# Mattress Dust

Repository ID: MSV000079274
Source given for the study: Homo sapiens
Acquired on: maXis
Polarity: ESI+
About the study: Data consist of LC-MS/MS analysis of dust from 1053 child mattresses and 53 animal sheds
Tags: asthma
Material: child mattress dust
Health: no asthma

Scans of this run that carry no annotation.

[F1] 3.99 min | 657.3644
[657.3662,100]

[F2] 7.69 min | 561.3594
[361.1898,3]
[561.3588,100]

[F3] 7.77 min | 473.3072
[215.1265,6]
[243.1625,4]
[331.2134,10]
[393.1578,10]
[411.1704,15]
[471.2594,9]
[473.3055,100]

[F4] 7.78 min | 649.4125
[227.1949,2]
[228.2024,1]
[649.4122,100]

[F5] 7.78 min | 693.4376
[693.4380,100]
[693.5374,4]

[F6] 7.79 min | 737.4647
[437.1848,4]
[737.4641,100]

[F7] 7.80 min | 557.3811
[227.2001,100]
[228.2009,16]
[497.3665,14]
[557.3865,30]

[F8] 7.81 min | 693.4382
[693.4387,100]

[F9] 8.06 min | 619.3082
[499.3582,7]
[500.3561,3]
[539.3546,3]
[577.1311,3]
[619.3069,100]

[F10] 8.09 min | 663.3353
[543.3814,8]
[544.3894,4]
[661.4016,4]
[663.3368,100]

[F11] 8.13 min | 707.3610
[607.4319,5]
[608.4220,6]
[707.3600,100]

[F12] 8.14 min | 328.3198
[104.0689,11]
[328.3199,100]

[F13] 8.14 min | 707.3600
[587.4265,5]
[605.4266,10]
[707.3588,100]

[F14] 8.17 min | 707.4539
[227.2024,5]
[707.4539,100]

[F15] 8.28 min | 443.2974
[441.2600,2]
[443.2972,100]

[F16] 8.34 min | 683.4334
[683.4340,100]

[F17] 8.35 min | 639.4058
[553.3000,4]
[639.4078,100]

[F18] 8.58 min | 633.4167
[633.3270,10]
[633.4160,100]

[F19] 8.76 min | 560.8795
[133.0839,34]
[144.0742,62]
[166.0888,43]
[177.1109,100]
[221.1361,28]
[334.1946,29]
[377.2112,30]

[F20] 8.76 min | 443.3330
[296.3349,5]
[309.2780,69]
[310.2788,13]
[324.3215,7]
[443.3336,100]

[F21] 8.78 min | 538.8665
[123.1167,19]
[133.0842,100]
[144.0764,52]
[177.1098,62]
[183.2091,21]
[188.1025,21]
[199.0878,27]
[221.1359,21]
[271.2647,22]
[283.2666,27]
[289.1597,29]
[333.1872,27]
[340.3180,43]
[375.1995,23]
[377.2133,26]
[463.2423,18]
[537.3541,24]

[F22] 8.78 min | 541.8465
[133.0846,11]
[221.1342,9]
[283.2631,10]
[333.1888,10]
[340.3163,15]
[377.2117,8]
[427.2020,7]
[461.1863,6]
[541.8453,100]

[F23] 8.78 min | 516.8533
[102.0660,42]
[133.0846,93]
[144.0750,100]
[166.0884,84]
[177.1125,90]
[289.1620,37]
[333.1858,95]
[377.2148,93]

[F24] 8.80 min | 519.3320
[133.0853,7]
[144.0752,4]
[160.9736,3]
[162.9883,4]
[166.0869,7]
[177.1106,7]
[221.1358,4]
[289.1674,3]
[333.1877,3]
[359.2043,5]
[375.2090,3]
[377.2134,3]
[378.2190,3]
[419.2360,5]
[463.2443,3]
[516.3283,3]
[517.3705,14]
[519.3317,100]

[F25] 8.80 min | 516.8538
[102.0659,19]
[133.0846,100]
[144.0753,61]
[166.0861,37]
[177.1106,57]
[187.1353,42]
[188.0992,22]
[221.1367,22]
[289.1594,42]
[331.1804,23]
[333.1867,62]
[377.2139,42]
[378.2148,29]
[421.2482,25]

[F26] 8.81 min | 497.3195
[133.0846,15]
[144.0751,4]
[166.0862,8]
[177.1099,4]
[289.1578,5]
[333.1830,8]
[377.2141,6]
[399.2737,3]
[419.2330,4]
[481.2670,5]
[494.8114,6]
[495.8159,4]
[497.3179,100]

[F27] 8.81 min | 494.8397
[102.0663,29]
[133.0858,100]
[144.0764,38]
[177.1112,67]
[199.0902,25]
[210.1103,19]
[221.1363,27]
[289.1600,47]
[333.1862,57]
[334.1899,17]
[377.2095,45]
[419.2238,23]
[421.2404,17]
[427.2060,19]
[463.2553,20]
[481.2573,50]

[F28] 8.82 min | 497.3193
[133.0858,7]
[144.0773,4]
[166.0881,3]
[177.1125,8]
[188.1011,2]
[289.1634,3]
[333.1887,8]
[334.1871,2]
[377.2142,4]
[399.2740,3]
[494.3122,2]
[494.8085,4]
[495.3131,4]
[497.3188,100]

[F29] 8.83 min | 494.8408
[124.0794,14]
[133.0859,100]
[144.0765,31]
[155.0953,12]
[166.0889,25]
[177.1109,62]
[195.1284,13]
[221.1349,12]
[265.1589,13]
[289.1617,19]
[331.1764,17]
[333.1855,35]
[377.2155,24]
[399.2697,15]
[419.2271,17]
[421.2400,24]
[427.2160,15]
[481.2535,24]

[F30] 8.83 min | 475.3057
[133.0833,7]
[144.0768,4]
[177.1093,5]
[227.1975,3]
[289.1550,6]
[311.2946,6]
[312.2988,3]
[333.1926,5]
[375.2126,6]
[377.2173,5]
[419.2321,5]
[472.2961,7]
[472.8071,5]
[473.3412,21]
[475.3052,100]

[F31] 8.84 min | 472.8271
[102.0675,37]
[124.0803,44]
[133.0861,100]
[144.0746,94]
[166.0880,50]
[171.1381,37]
[177.1098,87]
[221.1390,56]
[227.1991,41]
[289.1610,49]
[333.1888,37]
[377.2099,67]
[419.2237,53]

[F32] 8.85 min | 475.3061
[133.0863,9]
[144.0753,8]
[145.0813,5]
[177.1115,3]
[221.1373,6]
[289.1638,7]
[333.1889,5]
[334.1955,4]
[375.2066,3]
[377.2118,4]
[419.2245,5]
[463.2620,3]
[472.2909,6]
[472.7997,4]
[473.3399,9]
[475.3046,100]

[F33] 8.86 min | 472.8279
[133.0873,95]
[144.0752,94]
[166.0882,39]
[177.1098,100]
[333.1861,91]
[334.1916,35]
[377.2154,36]
[421.2398,35]

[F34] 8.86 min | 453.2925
[124.0785,4]
[144.0792,5]
[177.1114,3]
[184.0429,4]
[289.1588,3]
[333.1859,5]
[377.2195,7]
[421.2325,3]
[450.7860,7]
[451.2827,5]
[453.2919,100]

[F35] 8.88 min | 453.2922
[133.0827,9]
[144.0745,5]
[177.1078,8]
[289.1606,9]
[333.1808,5]
[375.2032,5]
[377.2088,5]
[437.2306,5]
[450.7809,13]
[451.2884,5]
[453.2909,100]

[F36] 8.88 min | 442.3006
[133.0970,33]
[289.1645,23]
[309.2763,100]
[310.2839,44]
[333.1892,24]

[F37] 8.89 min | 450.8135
[133.0841,64]
[144.0807,51]
[177.1081,58]
[221.1333,35]
[333.1875,60]
[369.2939,100]
[377.2130,45]

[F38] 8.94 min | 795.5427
[795.5452,100]

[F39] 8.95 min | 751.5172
[133.0856,1]
[134.0871,1]
[751.5162,100]

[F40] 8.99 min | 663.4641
[177.1149,1]
[663.4647,100]

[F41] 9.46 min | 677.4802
[643.4064,1]
[677.4810,100]

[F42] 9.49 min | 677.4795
[350.2562,3]
[677.4800,100]

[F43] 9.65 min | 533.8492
[133.0867,11]
[144.0748,7]
[177.1130,9]
[377.2178,13]
[533.8474,100]

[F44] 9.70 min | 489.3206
[133.0842,14]
[144.0746,10]
[221.1375,6]
[333.1894,8]
[363.1697,4]
[481.2610,5]
[487.3644,6]
[489.3207,100]

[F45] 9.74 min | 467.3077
[133.0867,18]
[333.1820,11]
[464.2969,9]
[467.3062,100]

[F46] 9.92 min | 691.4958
[691.3726,1]
[691.4954,100]

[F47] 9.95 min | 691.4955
[691.4972,100]

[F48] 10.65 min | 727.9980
[117.0892,28]
[133.0853,100]
[144.0759,63]
[166.0874,71]
[177.1096,96]
[188.1013,72]
[221.1380,44]
[333.1903,30]

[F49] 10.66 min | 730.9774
[133.0838,6]
[144.0758,7]
[166.0894,11]
[177.1085,11]
[188.1014,6]
[210.1149,6]
[333.1860,6]
[701.3825,6]
[730.9758,100]

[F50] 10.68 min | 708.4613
[133.0851,8]
[144.0749,9]
[166.0881,7]
[177.1108,12]
[188.1026,4]
[333.1869,7]
[377.2135,7]
[708.4619,100]

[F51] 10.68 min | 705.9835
[133.0845,46]
[144.0754,100]
[166.0880,48]
[177.1116,59]
[188.1019,56]
[333.1869,36]
[377.2110,26]
[485.3412,22]

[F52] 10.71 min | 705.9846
[133.0859,88]
[144.0755,100]
[155.1005,42]
[166.0873,73]
[177.1111,82]
[188.1015,41]
[232.1295,68]
[243.1224,32]
[254.1378,37]
[377.2162,43]

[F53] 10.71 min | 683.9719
[133.0847,82]
[144.0770,96]
[166.0923,33]
[177.1106,100]
[188.1006,43]
[221.1397,28]
[333.1895,31]
[341.3433,32]
[375.1937,29]

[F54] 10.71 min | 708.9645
[144.0772,18]
[166.0938,8]
[177.1139,18]
[188.1029,8]
[210.1136,8]
[377.2072,11]
[708.9600,100]

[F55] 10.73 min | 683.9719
[102.0698,24]
[133.0842,100]
[144.0738,91]
[166.0892,61]
[177.1120,75]
[188.1026,52]
[199.0878,28]
[210.1136,52]
[221.1381,80]
[232.1350,28]
[333.1903,50]
[377.2133,32]
[421.2352,25]

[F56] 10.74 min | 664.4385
[133.0836,6]
[166.0898,4]
[177.1097,5]
[210.1162,4]
[421.2439,3]
[664.4374,100]

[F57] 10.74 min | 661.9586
[133.0852,100]
[144.0764,51]
[146.0890,19]
[166.0899,90]
[177.1096,60]
[188.1044,19]
[189.1046,21]
[210.1117,28]
[221.1363,40]
[309.1895,25]
[333.1851,30]
[349.1838,26]
[421.2437,24]
[469.3450,17]
[471.3215,22]
[657.3623,19]

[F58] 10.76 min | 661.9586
[102.0639,22]
[133.0847,96]
[134.0874,22]
[144.0741,97]
[166.0856,45]
[175.0984,22]
[177.1105,100]
[188.1006,43]
[199.0952,22]
[210.1152,19]
[221.1369,47]
[333.1849,53]
[377.2139,41]
[421.2357,24]
[659.4720,55]

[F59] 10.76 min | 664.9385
[133.0862,6]
[144.0764,7]
[177.1127,9]
[188.0968,4]
[254.1371,4]
[377.2162,6]
[421.2429,4]
[657.3681,3]
[664.9366,100]

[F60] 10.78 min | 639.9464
[133.0844,100]
[144.0762,53]
[166.0900,80]
[177.1116,88]
[188.1016,62]
[221.1357,55]
[243.1477,31]
[333.1894,39]
[377.2118,88]
[393.2074,32]
[419.2266,34]
[427.3034,40]
[613.3414,33]

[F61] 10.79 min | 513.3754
[511.3963,5]
[513.3765,100]

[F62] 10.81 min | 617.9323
[122.0622,22]
[133.0856,46]
[144.0768,68]
[166.0879,40]
[175.0971,26]
[177.1108,45]
[178.1116,17]
[188.1019,21]
[221.1366,14]
[309.1912,17]
[331.1705,13]
[333.1825,17]
[377.2127,20]
[378.2165,14]
[421.2404,20]
[437.2390,13]
[613.3386,20]
[615.4424,100]

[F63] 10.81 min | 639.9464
[133.0857,100]
[144.0777,74]
[166.0878,50]
[177.1099,62]
[188.1018,60]
[221.1368,34]
[243.1173,35]
[333.1879,54]
[613.3351,40]

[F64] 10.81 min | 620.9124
[133.0854,6]
[144.0742,6]
[166.0862,4]
[177.1124,4]
[188.1022,3]
[210.1131,3]
[221.1388,3]
[377.2137,3]
[378.2165,3]
[613.3386,3]
[620.9119,100]

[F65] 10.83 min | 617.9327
[102.0654,17]
[133.0836,100]
[134.0894,11]
[144.0756,29]
[166.0873,15]
[177.1109,21]
[178.1164,13]
[188.1017,28]
[210.1195,13]
[221.1328,27]
[333.1824,20]
[377.2142,26]
[421.2424,26]
[427.2991,14]
[479.2464,14]
[499.3568,13]
[613.3344,16]
[615.4442,36]

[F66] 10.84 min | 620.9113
[133.0850,6]
[144.0759,8]
[166.0879,8]
[177.1133,6]
[210.1107,4]
[333.1823,4]
[513.4041,4]
[613.3292,4]
[620.9121,100]

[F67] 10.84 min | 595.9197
[133.0851,100]
[144.0753,92]
[166.0909,38]
[177.1113,86]
[188.1002,31]
[210.1142,21]
[221.1386,40]
[232.1240,25]
[333.1901,35]
[377.2186,67]
[421.2365,25]
[441.3247,28]
[525.2761,33]

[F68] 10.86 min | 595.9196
[133.0834,36]
[144.0758,100]
[146.0914,26]
[166.0893,61]
[177.1102,54]
[188.1045,35]
[210.1182,31]
[221.1405,45]
[375.1977,23]
[377.2171,37]
[421.2411,41]
[469.3480,27]
[507.2665,23]
[569.3085,38]

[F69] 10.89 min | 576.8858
[133.0859,11]
[166.0878,6]
[177.1108,7]
[333.1866,5]
[377.2128,6]
[419.2269,5]
[569.3088,7]
[576.8864,100]

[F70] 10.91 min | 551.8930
[133.0856,100]
[144.0758,50]
[146.0930,18]
[166.0879,30]
[177.1106,57]
[178.1129,33]
[221.1368,25]
[333.1919,24]
[377.2176,24]

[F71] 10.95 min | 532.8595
[144.0730,7]
[177.1115,7]
[532.8597,100]

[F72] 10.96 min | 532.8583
[144.0761,8]
[289.1591,8]
[525.2899,9]
[526.2819,9]
[532.8558,100]

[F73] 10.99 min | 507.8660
[133.0843,77]
[177.1105,100]
[199.0883,82]
[289.1607,74]
[377.2121,56]
[481.2588,69]

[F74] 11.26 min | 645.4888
[645.4898,100]

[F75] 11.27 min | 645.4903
[643.4866,2]
[645.4905,100]

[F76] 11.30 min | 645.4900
[643.4669,5]
[645.4915,100]

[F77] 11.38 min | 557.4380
[557.4381,100]
